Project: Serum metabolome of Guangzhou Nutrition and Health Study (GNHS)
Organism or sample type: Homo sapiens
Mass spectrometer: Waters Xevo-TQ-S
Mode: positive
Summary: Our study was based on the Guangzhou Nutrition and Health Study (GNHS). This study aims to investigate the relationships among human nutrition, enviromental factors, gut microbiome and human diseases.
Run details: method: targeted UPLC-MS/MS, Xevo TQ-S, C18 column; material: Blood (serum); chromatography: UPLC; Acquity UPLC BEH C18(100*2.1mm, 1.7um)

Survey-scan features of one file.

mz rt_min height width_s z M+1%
401.100 11.84 7.9e3 2 - -
387.100 11.87 2.6e4 2 - -
401.100 11.88 7.0e3 5 - -
538.200 11.93 7.1e3 2 - -
538.200 12.03 6.1e3 2 - -
538.080 12.05 2.0e3 3 - -
401.100 12.11 1.6e4 2 - -
435.100 12.17 4.3e4 3 - -
507.200 12.17 1.1e4 2 - -
413.100 12.19 5.0e3 2 - -
401.100 12.21 1.1e4 2 - -
507.200 12.28 6.5e3 1 - -
387.100 12.29 6.1e3 4 - -
399.100 12.30 1.2e4 3 - -
401.100 12.31 9.9e3 1 - -
401.100 12.38 1.6e4 2 - -
559.200 12.38 5.3e3 2 - -
538.080 12.41 2.7e3 3 - -
399.100 12.42 2.4e4 2 - -
401.100 12.47 1.1e4 3 - -
451.300 12.49 6.1e3 2 - -
399.100 12.53 3.0e4 2 - -
401.100 12.53 7.8e3 4 - -
538.080 12.58 6.1e3 2 - -
263.100 12.59 3.1e3 2 - -
538.200 12.60 1.1e4 1 - -
401.100 12.63 6.1e3 1 - -
401.100 12.76 6.3e3 3 - -
538.080 12.78 2.3e3 2 - -
538.200 12.79 5.2e3 2 - -
401.100 12.81 1.1e4 1 - -
451.300 12.85 6.6e3 3 - -
401.100 12.88 4.5e3 4 - -
538.080 12.89 1.2e4 2 - -
435.100 12.90 3.7e3 4 - -
583.200 12.96 3.6e3 3 - -
